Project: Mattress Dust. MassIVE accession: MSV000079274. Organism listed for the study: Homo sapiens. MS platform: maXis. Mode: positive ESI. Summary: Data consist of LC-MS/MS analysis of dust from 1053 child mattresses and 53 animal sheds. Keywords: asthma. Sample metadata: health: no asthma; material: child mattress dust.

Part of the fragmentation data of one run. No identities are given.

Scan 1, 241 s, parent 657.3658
657.3668:100

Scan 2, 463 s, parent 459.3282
459.3269:100 354.3660:9 326.3364:6 326.2978:7 146.1175:10

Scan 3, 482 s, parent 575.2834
575.2824:100 455.3326:8 193.0468:5

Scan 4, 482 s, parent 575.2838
575.2849:100 455.3348:11

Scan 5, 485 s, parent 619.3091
619.3091:100 539.3554:2 501.3594:1 500.3644:4 499.3588:10 239.0843:3 142.9358:2 133.0848:2

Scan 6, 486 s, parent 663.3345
663.3357:100 661.4078:2 583.3769:2 543.3838:4

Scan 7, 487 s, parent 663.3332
663.3351:100 563.4020:3 544.3859:3 543.3813:6

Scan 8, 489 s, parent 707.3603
707.3586:100 607.4167:5 605.4174:4 587.4041:4

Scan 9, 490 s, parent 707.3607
707.3602:100 607.4299:4

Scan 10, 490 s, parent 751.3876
751.3898:100 651.4557:14 650.4507:5 649.4738:5

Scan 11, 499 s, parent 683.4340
683.4320:100

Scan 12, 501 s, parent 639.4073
639.4062:100 553.2991:5

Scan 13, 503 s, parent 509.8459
508.3323:38 507.3288:100 451.2025:5 421.2209:5 177.1141:6 133.0851:5

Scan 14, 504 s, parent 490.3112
490.3113:100 488.3583:6 487.3558:8 333.1895:6 289.1657:5 188.1007:8 177.1131:7 144.0747:7

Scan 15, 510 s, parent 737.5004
737.4996:100 734.5543:1

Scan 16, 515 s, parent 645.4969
627.4694:48 301.2670:40 257.2446:60 221.1337:38 213.2201:52 177.1110:100 169.1952:35 133.0836:92

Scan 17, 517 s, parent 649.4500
649.4496:100 177.1118:3

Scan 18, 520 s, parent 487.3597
487.3593:100 430.3234:3 429.3140:4 417.2178:4

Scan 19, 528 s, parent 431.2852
431.2858:100 429.3166:21 294.0771:2 264.1031:1 263.0970:4

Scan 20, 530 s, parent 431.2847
431.2848:100 429.3157:19 312.2939:3 311.2928:15 263.0981:3

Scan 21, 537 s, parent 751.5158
751.5172:100

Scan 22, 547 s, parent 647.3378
647.3387:100 528.3909:3 527.3929:4

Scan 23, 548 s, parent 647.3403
647.4670:6 647.3419:100

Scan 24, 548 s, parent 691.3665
691.3683:100 571.4182:5

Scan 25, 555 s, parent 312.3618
312.3612:100 148.0882:5

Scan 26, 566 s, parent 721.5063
721.5062:100

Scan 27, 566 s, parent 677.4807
677.4807:100

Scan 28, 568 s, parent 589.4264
589.4281:100 411.3621:10

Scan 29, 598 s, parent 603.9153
377.2181:100 333.1878:49 177.1125:70 166.0887:53 133.0860:57

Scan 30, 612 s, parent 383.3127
383.3112:100 214.2541:5

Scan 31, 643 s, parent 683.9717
377.2098:53 333.1884:37 265.1582:37 232.1232:50 221.1395:47 188.1015:52 177.1114:95 166.0867:62 146.0928:40 144.0739:94 133.0833:100

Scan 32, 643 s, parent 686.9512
686.9515:100 421.2409:8 375.1897:6 333.1902:6 177.1125:6 166.0905:10 144.0763:12

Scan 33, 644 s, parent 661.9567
232.1296:35 210.1141:37 188.1039:25 177.1116:87 166.0891:41 144.0777:80 133.0826:100 117.0938:28

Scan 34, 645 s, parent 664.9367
664.9372:100 377.2122:8 333.1889:7 177.1110:9 144.0777:16 133.0858:7

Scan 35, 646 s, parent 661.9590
659.4709:61 377.2149:37 333.1843:40 177.1108:66 166.0906:46 144.0764:100 133.0844:100

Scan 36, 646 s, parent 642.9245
642.9254:100 421.2392:7 419.2135:5 377.2170:6 333.1882:7 177.1108:9 144.0743:12 133.0836:11

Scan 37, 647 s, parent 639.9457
614.3315:24 421.2399:25 341.3373:25 333.1809:23 188.1076:27 177.1117:38 166.0874:32 155.1002:27 144.0749:66 133.0836:100 117.0872:21 102.0692:38

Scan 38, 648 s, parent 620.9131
620.9114:100 377.2131:6 333.1903:8 177.1095:12 166.0862:10 144.0778:4 133.0836:12

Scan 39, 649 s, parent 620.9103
620.9094:100 543.3885:7 421.2410:5 347.1630:7 188.1003:11 177.1102:8 166.0871:5 144.0758:17 133.0843:7

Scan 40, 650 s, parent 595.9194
569.3171:31 377.2181:29 333.1819:41 221.1343:38 188.1023:32 178.1123:35 177.1091:100 166.0884:44 144.0743:64 133.0851:96

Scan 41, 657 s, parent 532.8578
532.8586:100 481.2819:12 333.1917:8 166.0890:9 144.0735:16 133.0859:8

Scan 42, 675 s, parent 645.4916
645.4923:100 133.0816:2

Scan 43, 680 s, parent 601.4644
601.4649:100
